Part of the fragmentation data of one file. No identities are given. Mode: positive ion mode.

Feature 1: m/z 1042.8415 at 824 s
184.0728,100%
251.2313,20%
254.8776,20%
427.0754,19%
598.9072,20%
909.1337,26%

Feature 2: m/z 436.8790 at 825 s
53.2971,3%
96.9922,3%
106.7881,3%
142.9476,100%
149.5591,3%
203.5575,3%
240.9237,27%

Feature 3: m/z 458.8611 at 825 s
56.0585,3%
85.9613,3%
143.8216,4%
153.1060,4%
162.9684,4%
164.9293,36%
217.7816,5%
244.8951,9%
262.9057,100%

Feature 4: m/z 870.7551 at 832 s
60.3706,70%
91.2953,99%
98.4584,68%
236.4651,76%
523.4690,100%

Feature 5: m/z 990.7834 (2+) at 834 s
285.0099,20%
299.0610,49%
355.0677,100%
356.0713,33%
359.0278,25%
371.1009,30%
429.0877,26%
430.0927,21%
573.5854,23%
1593.4969,23%

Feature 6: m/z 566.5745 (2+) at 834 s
88.0206,9%
145.4442,8%
266.0992,9%
268.2965,13%
312.2897,12%
315.4556,10%
340.3195,10%
349.7869,10%
558.0613,12%
566.5706,100%

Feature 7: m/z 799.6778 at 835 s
60.0600,8%
62.2210,8%
63.0289,8%
70.5888,7%
74.4109,8%
74.7984,9%
91.2920,11%
109.3595,9%
152.3877,11%
799.6776,100%

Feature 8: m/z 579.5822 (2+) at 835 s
102.8698,5%
268.2993,11%
338.3029,8%
340.3203,8%
428.9305,6%
429.9387,5%
446.4478,4%
570.5736,5%
571.0758,11%
579.5806,100%

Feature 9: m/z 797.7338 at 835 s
114.0603,51%
139.9413,52%
284.2219,60%
486.0605,55%
523.4569,78%
524.4619,100%
551.4913,97%
639.5627,62%
745.9983,60%
776.8717,59%

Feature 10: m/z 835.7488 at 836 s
58.0163,14%
59.0605,100%
116.8740,16%
182.2276,13%
637.6188,19%
649.1551,15%

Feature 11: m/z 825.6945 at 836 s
160.0052,15%
198.8404,18%
214.8197,22%
377.0667,17%
825.6939,100%

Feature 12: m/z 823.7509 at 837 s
61.0605,51%
70.0408,46%
71.0217,43%
551.4962,100%
595.2559,63%
749.1742,63%
768.6793,62%

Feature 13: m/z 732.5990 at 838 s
55.0179,41%
69.9625,29%
120.9772,100%
134.1542,31%
174.9876,61%
186.9952,36%
192.9980,57%
429.4943,35%
445.2794,55%
699.3796,46%

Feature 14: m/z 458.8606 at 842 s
164.9295,30%
244.8959,10%
246.0890,4%
262.9059,100%

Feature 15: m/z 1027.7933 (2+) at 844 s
299.0604,23%
355.0683,100%
356.0690,29%
359.0284,35%
371.0986,22%
429.0865,27%
430.0856,16%
810.3458,16%
910.7952,16%
1103.6494,16%

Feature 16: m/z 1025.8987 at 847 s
71.0959,6%
91.9412,7%
184.0728,100%
277.7923,7%
448.9127,8%
634.8784,8%
676.4577,9%
742.0698,8%

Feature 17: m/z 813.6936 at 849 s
123.8626,19%
155.9297,21%
210.8248,23%
292.7286,23%
341.2043,26%
341.7280,27%
484.9981,25%
634.4878,22%
645.5076,26%
813.6889,100%

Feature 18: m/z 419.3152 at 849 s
57.0700,41%
71.0855,100%
85.1009,67%
149.0229,83%

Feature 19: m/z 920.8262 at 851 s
64.9776,21%
183.9984,29%
238.9060,29%
566.6855,28%
577.5153,63%
603.5324,100%
605.5408,39%
675.3132,28%
827.1163,30%

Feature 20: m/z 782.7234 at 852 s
509.4516,100%
523.4648,55%
537.4807,88%

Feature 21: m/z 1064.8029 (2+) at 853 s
191.5023,21%
278.5798,25%
285.0086,55%
299.0607,71%
310.4331,26%
355.0690,100%
356.0708,53%
371.0997,45%
429.0902,56%
1230.7921,39%

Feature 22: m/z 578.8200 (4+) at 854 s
284.8878,24%
295.3311,7%
314.5354,7%
364.8533,9%
382.8643,100%
511.9557,7%
577.2006,8%
593.2350,8%
1118.1223,9%
1824.6888,9%

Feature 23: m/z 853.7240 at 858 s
211.9367,7%
213.9272,7%
246.1419,7%
615.3705,10%
853.7183,100%

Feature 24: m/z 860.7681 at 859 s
103.9472,68%
211.9811,88%
402.4366,100%
403.3887,88%

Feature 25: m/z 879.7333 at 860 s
63.0689,12%
73.8862,11%
151.8558,13%
160.1463,17%
252.0162,15%
309.1393,15%
478.4461,25%
879.7437,100%

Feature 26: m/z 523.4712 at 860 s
66.8821,79%
86.9798,94%
103.0993,94%
159.1942,100%
170.0318,98%

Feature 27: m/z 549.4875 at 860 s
51.0191,39%
93.0833,50%
108.9096,46%
113.0757,54%
281.8466,53%
299.3573,64%
530.8279,52%
549.4890,100%

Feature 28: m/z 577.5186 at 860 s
174.0184,81%
176.1170,73%
201.0580,91%
235.8753,86%
300.2731,82%
476.0432,100%
524.1849,81%
577.5151,98%

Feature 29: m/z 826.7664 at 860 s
64.9323,29%
124.8540,38%
456.2026,37%
526.4802,74%
551.4922,100%
552.4948,93%
553.5011,47%
580.5237,56%
581.5328,57%
662.0931,39%

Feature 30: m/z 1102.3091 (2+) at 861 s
164.0585,35%
179.5054,35%
214.2614,36%
237.6725,46%
299.0592,53%
302.3955,44%
355.0698,100%
356.0692,64%
501.0971,51%
1715.8936,85%

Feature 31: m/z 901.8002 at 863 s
184.9877,11%
252.1747,12%
356.2166,13%
463.0376,12%
601.5182,52%
602.5207,100%
603.5306,27%
604.5316,33%
671.3177,15%

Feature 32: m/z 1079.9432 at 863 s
87.9930,5%
184.0726,100%
258.0807,7%
405.1292,8%
726.7788,8%
817.2082,8%

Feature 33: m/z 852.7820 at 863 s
96.9535,40%
121.9268,49%
158.0505,44%
160.9766,54%
230.1525,51%
258.9410,49%
551.4910,53%
578.5107,91%
579.5204,100%
580.5213,58%

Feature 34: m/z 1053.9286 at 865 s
144.1472,6%
184.0728,100%
207.1683,7%
423.0916,8%
634.3272,9%

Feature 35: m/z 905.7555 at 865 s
118.1359,20%
197.8978,21%
529.2991,24%
601.1950,25%
858.7309,26%
905.7487,100%

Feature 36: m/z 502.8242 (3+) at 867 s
106.9072,20%
151.1203,19%
151.8381,19%
158.0112,20%
164.9301,25%
172.4330,20%
284.8873,44%
386.8361,76%
404.8450,100%
1228.0050,27%

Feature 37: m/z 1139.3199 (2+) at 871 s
162.1283,53%
218.9923,59%
268.3625,82%
307.7776,61%
468.5028,71%
671.8372,91%
828.0490,84%
1126.5900,100%
1477.3579,92%

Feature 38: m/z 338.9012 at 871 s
56.0571,2%
84.0806,3%
142.9476,100%
184.7879,2%
306.9613,3%

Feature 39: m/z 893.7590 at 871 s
112.9046,56%
125.9990,59%
169.8613,54%
192.0542,54%
362.1440,73%
389.9674,67%
555.4545,63%
831.2355,81%
848.6457,100%

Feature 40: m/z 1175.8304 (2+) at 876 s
299.0620,38%
355.0688,100%
406.6845,38%
429.0850,40%
1211.1720,41%
1283.3164,37%
1397.4375,37%
1398.6323,36%
1506.3812,35%
1524.4480,42%

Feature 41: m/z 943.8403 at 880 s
260.8401,84%
314.8583,88%
574.5043,100%
870.0018,100%

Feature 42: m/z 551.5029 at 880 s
179.8799,35%
218.2273,36%
451.0033,34%
551.4986,100%

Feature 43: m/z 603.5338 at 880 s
74.0607,59%
160.1095,64%
423.4459,75%
560.1685,79%
603.5330,100%

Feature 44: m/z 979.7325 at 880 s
72.5202,8%
76.7214,9%
90.4285,9%
91.2940,14%
94.4072,12%
130.2577,10%
206.3861,11%
265.3966,11%
409.5351,10%
881.7545,100%

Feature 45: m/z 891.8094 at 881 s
65.0747,74%
94.0449,90%
128.8494,72%
237.2539,78%
310.7649,87%
375.3755,84%
649.3551,100%
726.1135,83%

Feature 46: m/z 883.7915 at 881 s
71.0856,19%
194.1306,20%
237.1429,21%
332.8232,22%
362.7519,23%
556.6965,26%
589.0743,26%
600.5068,39%
625.5140,30%
626.5189,100%

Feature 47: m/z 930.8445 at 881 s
77.0722,53%
156.9162,60%
184.1577,51%
193.7953,60%
828.3729,100%

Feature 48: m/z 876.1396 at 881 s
81.0697,2%
95.0853,4%
97.1008,3%
109.1007,3%
135.1169,2%
265.2505,6%
575.4991,3%
577.5170,100%
603.5333,44%
605.5444,3%

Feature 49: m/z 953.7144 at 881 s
201.2072,15%
344.8540,19%
402.8206,16%
423.1912,16%
855.7435,100%

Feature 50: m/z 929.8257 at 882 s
116.1392,40%
174.2106,36%
367.0771,44%
445.7788,44%
493.8513,46%
573.2784,47%
604.5366,65%
629.5432,56%
630.5519,100%
773.8188,44%

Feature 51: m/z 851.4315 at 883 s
81.0696,4%
83.0853,4%
95.0852,4%
239.2357,5%
265.2521,4%
550.4876,5%
551.5020,28%
552.5052,56%
577.5171,44%
578.5207,100%

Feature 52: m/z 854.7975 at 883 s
71.0855,9%
552.5033,28%
553.5072,59%
554.5145,46%
555.5128,28%
578.5193,29%
579.5231,74%
580.5267,100%
581.5301,67%
772.7790,9%

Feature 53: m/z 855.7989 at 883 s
95.0769,28%
95.0837,54%
466.8848,21%
551.5063,33%
555.5162,23%
573.4831,55%
577.5202,58%
580.5275,32%
581.5234,26%
599.5008,100%

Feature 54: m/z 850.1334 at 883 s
71.0854,2%
81.0695,2%
83.0853,2%
95.0854,2%
239.2362,5%
265.2522,3%
549.4863,10%
551.5016,62%
577.5167,100%
579.5294,4%

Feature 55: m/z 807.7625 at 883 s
87.8686,20%
98.9103,20%
157.1348,22%
185.2227,23%
549.4850,55%
550.4882,100%

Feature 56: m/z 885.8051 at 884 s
71.0853,100%
85.1008,55%
89.0651,30%
115.1277,32%
315.9011,37%
331.9316,30%
498.7876,41%
537.5217,59%
538.5235,83%
612.5391,52%

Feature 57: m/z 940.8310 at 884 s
77.3169,50%
86.7527,50%
91.2918,100%
128.3676,67%
200.6207,62%
712.8017,67%
756.0436,63%

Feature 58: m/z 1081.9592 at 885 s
91.2950,11%
94.8504,9%
116.2254,9%
165.6660,11%
175.4296,10%
184.0728,100%
212.4311,9%
231.6743,9%
233.1026,9%
309.5000,9%

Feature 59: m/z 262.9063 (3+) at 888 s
91.2968,3%
111.5002,4%
137.5798,3%
142.9478,19%
163.4211,3%
164.9293,100%
194.5070,3%
244.8950,20%
262.9072,4%
747.9170,4%

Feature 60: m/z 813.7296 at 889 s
57.0680,9%
98.8975,14%
136.0265,11%
155.0926,13%
175.9998,12%
813.7274,100%

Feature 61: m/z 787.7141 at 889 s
57.0879,17%
95.9471,19%
108.0547,24%
215.1706,20%
296.8043,23%
355.1317,26%
506.5660,25%
776.3253,27%
787.7173,100%

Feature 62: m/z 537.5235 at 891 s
59.0991,52%
59.3382,53%
66.6261,54%
91.2923,100%
135.1008,70%
189.4518,75%
440.9993,83%

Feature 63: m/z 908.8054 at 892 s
93.0696,10%
129.0804,12%
307.2097,10%
517.8398,12%
623.5018,100%
651.5328,28%
892.6120,11%

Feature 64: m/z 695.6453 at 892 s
206.7764,33%
237.1555,30%
270.7852,30%
282.2800,30%
369.3500,74%
370.3528,100%
554.2300,29%

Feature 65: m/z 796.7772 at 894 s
71.0854,99%
167.8089,45%
248.8663,50%
404.8435,100%
502.8221,56%
525.5549,57%
537.5145,45%
643.9405,45%
745.3876,46%
763.2426,48%

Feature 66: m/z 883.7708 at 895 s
71.9646,10%
199.0392,15%
261.9006,13%
883.7671,100%

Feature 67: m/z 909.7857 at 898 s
101.0824,3%
101.0886,4%
307.9483,2%
481.1410,2%
536.3453,2%
564.4777,2%
599.5014,3%
627.5328,5%
896.1204,2%
909.7848,100%

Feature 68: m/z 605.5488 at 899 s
297.9401,41%
362.9757,44%
366.7982,49%
605.5454,100%

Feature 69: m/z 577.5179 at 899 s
59.8828,41%
68.3571,48%
91.2946,100%
98.1784,50%
103.7594,52%
176.8993,59%

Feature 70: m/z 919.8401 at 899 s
81.0511,78%
153.1686,86%
197.8600,89%
349.2470,100%

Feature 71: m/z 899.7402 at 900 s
193.8028,73%
275.6973,77%
294.6944,71%
416.1063,79%
576.8531,98%
708.3499,90%
878.7659,100%

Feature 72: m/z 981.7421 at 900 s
151.9405,13%
350.7849,13%
388.0108,14%
390.1897,12%
411.1288,11%
521.6015,13%
567.5562,14%
789.8337,15%
883.7642,100%
889.2767,13%

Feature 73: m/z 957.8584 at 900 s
69.9055,17%
111.0936,19%
155.8220,20%
213.0129,22%
413.2710,21%
646.0803,24%
658.5819,100%
811.1348,25%

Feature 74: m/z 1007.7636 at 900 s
103.0647,14%
350.1739,15%
389.2367,17%
396.4693,17%
909.7856,100%
938.5823,20%

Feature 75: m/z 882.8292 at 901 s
578.5209,22%
579.5240,46%
580.5273,100%
581.5357,82%
582.5430,60%
583.5482,36%
606.5490,21%
607.5541,37%
608.5587,60%
609.5570,44%

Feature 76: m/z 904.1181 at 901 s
81.0697,3%
83.0851,3%
95.0851,4%
97.1009,3%
109.1008,3%
265.2515,7%
577.5170,21%
603.5324,48%
605.5482,100%
631.5632,16%

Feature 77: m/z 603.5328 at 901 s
59.7366,67%
63.2712,78%
71.6490,74%
71.7843,79%
72.2574,100%
128.0049,80%
156.1557,95%
261.6287,92%
383.3444,87%

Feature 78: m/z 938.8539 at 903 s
70.9152,49%
71.0856,95%
128.9052,48%
294.3206,56%
591.5703,100%
754.8079,64%

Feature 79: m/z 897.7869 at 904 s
79.9417,7%
408.9178,8%
491.6800,7%
646.6937,7%
897.7841,100%

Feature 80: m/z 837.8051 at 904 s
71.0855,32%
124.9558,20%
185.0875,24%
509.5655,21%
563.5385,42%
564.5406,100%
578.5248,36%
579.5241,70%
580.5247,74%
830.0651,29%

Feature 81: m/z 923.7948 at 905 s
74.0384,15%
108.9449,14%
134.0481,15%
151.0109,17%
315.7139,19%
923.8024,100%

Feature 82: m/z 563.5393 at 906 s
57.0698,64%
75.0679,53%
448.1205,76%
476.3646,100%
563.5391,100%

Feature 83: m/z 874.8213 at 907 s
89.0717,100%
125.0633,99%
136.8778,90%
398.9921,99%

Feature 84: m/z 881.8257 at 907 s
131.0944,27%
578.5118,31%
579.5203,72%
580.5300,100%
581.5390,74%
582.5434,66%
606.5484,51%
607.5496,67%
608.5585,61%
655.2977,27%

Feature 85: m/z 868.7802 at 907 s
83.0850,5%
185.1962,5%
566.5161,26%
567.5228,25%
580.5308,12%
581.5372,15%
594.5483,20%
595.5527,28%
638.9370,6%
868.7778,100%

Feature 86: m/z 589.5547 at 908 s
52.8514,46%
75.1326,45%
91.2946,100%
94.5273,45%
101.1167,46%
150.4279,53%
248.6328,51%
259.1067,55%
398.5668,50%
439.1095,56%

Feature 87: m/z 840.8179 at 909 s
71.0855,34%
141.8995,19%
177.9285,18%
238.2487,18%
540.5345,54%
565.5433,62%
566.5473,100%
567.5502,47%

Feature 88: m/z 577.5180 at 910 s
148.0242,84%
205.0173,78%
404.2195,82%
525.5577,91%
577.5173,100%

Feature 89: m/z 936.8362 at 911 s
77.0761,12%
261.0106,14%
304.0073,15%
338.0193,16%
346.7732,15%
553.2957,15%
651.5341,100%

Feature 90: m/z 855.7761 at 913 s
106.8807,11%
111.9196,13%
283.9171,13%
305.1974,14%
311.3266,13%
855.7721,100%

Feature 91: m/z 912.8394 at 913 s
65.4450,25%
627.5197,100%

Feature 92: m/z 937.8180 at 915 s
81.3649,3%
86.8357,4%
90.9502,4%
91.2932,8%
104.2029,4%
127.5598,4%
173.4909,4%
453.2908,5%
937.8174,100%

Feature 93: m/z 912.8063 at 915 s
135.1276,5%
175.9173,6%
375.7232,6%
531.0934,7%
627.5297,24%
791.7973,8%
912.8049,100%

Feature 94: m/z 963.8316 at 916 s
79.0375,9%
103.0205,9%
120.9384,9%
154.8187,10%
183.8104,11%
581.8992,11%
654.4999,11%
963.8281,100%

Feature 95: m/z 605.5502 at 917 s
58.0889,55%
143.1591,65%
180.8386,77%
605.5438,100%

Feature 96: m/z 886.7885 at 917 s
64.0881,11%
66.0242,16%
175.1936,14%
222.2465,15%
552.9031,18%
886.7895,100%

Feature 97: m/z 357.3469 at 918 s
79.8885,11%
191.9968,13%
198.9896,13%
260.0267,13%
339.3382,23%
357.3475,100%

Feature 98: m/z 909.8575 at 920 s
200.1231,22%
481.8220,25%
606.5535,57%
607.5560,99%
608.5620,100%
609.5754,43%
610.5754,36%
635.5817,26%
661.2768,25%
778.1266,21%

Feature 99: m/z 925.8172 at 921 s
212.8458,22%
381.0902,23%
392.2377,25%
516.0520,23%
625.4001,25%
925.8109,100%

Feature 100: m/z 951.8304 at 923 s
66.9278,17%
68.9795,18%
130.0398,19%
194.7969,19%
325.8120,20%
351.7755,22%
483.4213,22%
629.2482,23%
951.8291,100%

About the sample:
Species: Homo sapiens
Acquired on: Thermo Q Exactive Orbitrap
Study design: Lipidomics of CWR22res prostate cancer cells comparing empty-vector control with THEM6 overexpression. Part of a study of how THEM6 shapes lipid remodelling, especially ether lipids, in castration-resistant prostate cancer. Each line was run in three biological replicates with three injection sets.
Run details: material: prostate cancer cells; strain: CWR22res; extract: butanol-methanol 1:1; genotype: THEM6 overexpression; chromatography: Reversed phase; Acquity CSH C18 (100 x 2.1mm, 1.7um)
Study: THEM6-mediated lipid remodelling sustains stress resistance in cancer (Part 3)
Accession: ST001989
